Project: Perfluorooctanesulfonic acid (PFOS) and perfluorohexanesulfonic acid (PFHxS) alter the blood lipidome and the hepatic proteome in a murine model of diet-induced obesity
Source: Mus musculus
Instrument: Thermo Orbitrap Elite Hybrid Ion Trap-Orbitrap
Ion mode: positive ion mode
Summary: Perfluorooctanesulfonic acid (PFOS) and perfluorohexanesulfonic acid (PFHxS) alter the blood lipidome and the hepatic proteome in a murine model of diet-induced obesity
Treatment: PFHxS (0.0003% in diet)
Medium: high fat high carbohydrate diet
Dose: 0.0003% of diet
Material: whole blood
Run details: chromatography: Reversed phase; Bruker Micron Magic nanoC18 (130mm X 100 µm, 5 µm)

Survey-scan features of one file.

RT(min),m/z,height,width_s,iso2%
36.91,373.256,1.3e4,9,-
36.91,417.282,6.2e3,12,-
36.91,432.068,4.4e3,117,-
36.91,429.319,3.2e3,108,-
36.91,461.308,2.4e3,9,-
36.91,456.354,1.6e3,9,-
36.91,467.120,1.5e3,103,-
36.91,483.152,1.4e3,137,-
36.91,419.038,1.1e3,26,-
36.91,399.091,1.1e3,12,-
36.91,476.055,9.6e2,21,-
36.94,351.197,2.1e3,43,-
36.94,473.344,1.8e3,144,-
36.94,515.085,1.7e3,184,-
36.94,355.281,1.5e3,30,-
36.94,517.370,1.3e3,138,-
36.97,409.163,1.9e3,14,-
36.97,781.554,1.3e3,158,-
36.97,756.552,1.2e3,190,-
36.97,502.086,1.1e3,24,-
37.01,471.061,1.2e4,141,-
37.01,389.266,3.3e3,14,-
37.01,475.055,3.2e3,66,-
37.01,380.949,2.4e3,38,-
37.01,443.067,1.0e3,23,-
37.01,451.125,9.1e2,37,-
37.01,419.201,8.3e2,28,-
37.06,475.038,3.3e3,204,-
37.06,555.182,3.2e3,12,-
37.06,478.208,1.2e3,133,-
37.06,399.326,1.1e3,41,-
37.06,393.279,1.0e3,68,-
37.06,606.136,9.7e2,45,-
37.06,813.618,9.5e2,20,-
37.11,399.123,1.2e4,14,-
37.11,365.230,5.3e3,16,-
37.11,403.283,2.1e3,45,-
37.11,783.569,2.1e3,194,-
37.11,502.141,1.4e3,75,-
37.11,381.297,1.4e3,30,-
37.11,731.604,1.1e3,47,-
37.11,546.487,9.3e2,31,-
37.18,427.118,1.3e4,13,-
37.18,451.320,3.1e3,11,-
37.18,397.295,1.9e3,57,-
37.18,392.293,1.5e3,134,-
37.18,453.209,1.4e3,21,-
37.18,517.065,9.1e2,22,-
37.18,455.137,9.1e2,33,-
37.24,456.120,2.9e3,34,-
37.24,463.303,1.5e3,125,-
37.24,402.301,1.1e3,15,-
37.24,518.322,9.5e2,22,-
37.28,429.298,1.6e3,25,-
37.28,451.301,1.4e3,28,-
37.28,423.148,1.3e3,53,-
37.28,491.086,1.2e3,32,-
37.28,411.311,1.2e3,45,-
37.28,437.304,9.7e2,17,-
37.33,443.277,4.4e3,87,-
37.33,453.298,1.2e3,95,-
37.33,389.251,1.2e3,22,-
37.33,399.039,1.1e3,85,-
37.33,385.179,9.4e2,19,-
37.36,407.147,8.4e3,9,-
37.36,457.116,2.5e3,67,-
37.36,379.300,2.0e3,80,-
37.39,456.120,3.5e3,49,-
37.39,450.298,3.4e3,53,-
37.39,468.308,3.3e3,59,-
37.39,353.343,2.4e3,45,-
37.39,395.352,1.0e3,22,-
37.43,372.311,3.1e3,45,-
37.43,402.988,2.0e3,46,-
37.47,487.351,2.6e3,29,-
37.47,415.357,1.3e3,115,-
37.52,409.132,2.2e3,88,-
37.52,399.046,1.5e3,26,-
37.57,353.040,5.8e3,15,-
37.57,448.281,9.8e2,19,-
37.61,603.262,1.0e4,10,-
37.61,480.308,2.6e3,45,-
37.61,590.319,1.8e3,95,-
37.61,536.247,1.5e3,25,-
37.61,469.313,1.1e3,26,-
37.64,550.327,5.0e3,42,-
37.64,596.135,1.0e3,48,-
37.68,555.176,3.4e3,116,-
37.68,443.334,3.2e3,130,-
37.68,772.546,1.9e3,203,-
37.68,480.157,1.8e3,71,-
37.68,427.089,1.5e3,140,-
37.68,557.172,1.3e3,13,-
37.68,419.201,1.1e3,58,-
37.70,703.572,1.2e4,181,10
37.70,369.240,4.3e3,12,-
37.70,785.586,2.5e3,211,-
37.70,355.281,1.6e3,14,-
37.70,455.350,1.5e3,112,-
37.70,735.571,1.4e3,173,-
37.70,605.549,1.3e3,79,-
37.70,499.127,1.1e3,56,-
37.70,367.263,1.1e3,21,-
37.70,581.241,9.0e2,26,-
37.76,685.302,1.2e4,10,-
37.76,397.078,1.2e4,107,-
37.76,473.076,7.0e3,153,-
37.76,759.571,6.3e3,224,-
37.76,577.517,5.2e3,203,-
37.76,746.603,2.9e3,192,-
37.76,399.308,2.9e3,132,-
37.76,762.589,2.8e3,190,-
37.76,780.550,2.7e3,181,-
37.76,398.327,2.3e3,30,-
37.76,398.078,2.2e3,59,-
37.76,810.598,2.0e3,188,-
37.76,571.549,1.8e3,187,-
37.76,445.313,1.4e3,27,-
37.76,499.145,1.4e3,46,-
37.76,468.102,1.4e3,99,-
37.76,543.099,1.3e3,101,-
37.76,710.147,1.1e3,33,-
37.76,783.184,9.2e2,35,-
37.76,770.604,9.1e2,23,-
37.80,521.117,6.7e3,51,30
37.80,369.351,4.9e3,167,-
37.80,393.261,4.0e3,23,-
37.80,806.567,3.3e3,212,-
37.80,553.224,3.1e3,10,-
37.80,732.551,2.7e3,212,-
37.80,808.583,1.9e3,187,-
37.80,813.618,1.2e3,154,-
37.80,353.268,1.1e3,14,-
37.85,782.566,4.3e3,155,-
37.85,734.567,3.3e3,156,-
37.85,383.026,1.7e3,106,-
37.85,382.100,1.2e3,13,-
37.85,650.437,1.0e3,40,-
37.85,363.289,9.7e2,46,-
37.85,738.645,9.1e2,50,-
37.91,526.328,1.4e4,38,-
37.91,786.599,1.1e4,216,-
37.91,457.099,6.5e3,103,14
37.91,784.583,5.4e3,226,-
37.91,570.545,4.5e3,173,-
37.91,753.611,3.7e3,171,-
37.91,622.405,2.6e3,191,-
37.91,507.247,2.2e3,35,-
37.91,578.520,2.1e3,173,-
37.91,547.093,2.0e3,236,-
37.91,774.598,1.8e3,192,-
37.91,747.607,1.4e3,198,-
37.91,604.536,1.3e3,163,-
37.91,814.629,1.1e3,24,-
37.91,367.070,1.1e3,48,-
37.91,439.319,9.1e2,35,-
37.98,788.615,5.3e3,198,-
37.98,430.888,3.8e3,11,-
37.98,812.614,2.1e3,198,-
37.98,537.148,1.6e3,118,-
37.98,546.344,1.5e3,24,-
37.98,459.060,1.4e3,33,-
37.98,354.609,1.1e3,30,-
38.02,566.320,4.8e3,36,-
38.02,367.245,2.1e3,28,-
38.02,399.075,1.6e3,194,-
38.02,423.311,1.3e3,68,-
38.02,733.555,1.3e3,167,-
38.02,816.573,1.1e3,23,-
38.02,595.380,1.1e3,64,-
38.02,818.589,1.0e3,130,-
38.02,640.071,1.0e3,30,-
38.02,655.314,9.9e2,49,-
38.04,549.073,1.9e3,121,-
38.04,507.065,1.4e3,184,-
38.04,467.159,1.1e3,22,-
38.09,420.992,3.9e3,145,-
38.09,436.161,2.8e3,16,-
38.09,454.171,2.6e3,11,-
38.09,467.119,7.5e2,16,-
38.17,493.013,1.4e3,110,-
38.17,503.071,1.3e3,168,-
38.17,768.552,1.1e3,166,-
38.17,355.532,7.8e2,27,-
38.19,368.991,2.3e3,103,-
38.19,503.148,2.0e3,22,-
38.19,369.989,1.8e3,102,-
38.19,636.421,8.8e2,24,-
38.23,771.339,3.9e3,8,-
38.23,441.104,2.1e3,92,-
38.28,494.323,6.0e3,56,-
38.28,378.119,5.1e3,16,-
38.28,476.313,5.0e3,51,-
38.28,413.267,1.2e3,21,-
38.28,605.549,1.0e3,101,-
38.28,451.125,9.1e2,14,-
38.31,399.326,1.6e3,14,-
38.31,354.806,1.2e3,57,-
38.31,811.602,1.2e3,58,-
38.31,370.122,9.0e2,45,-
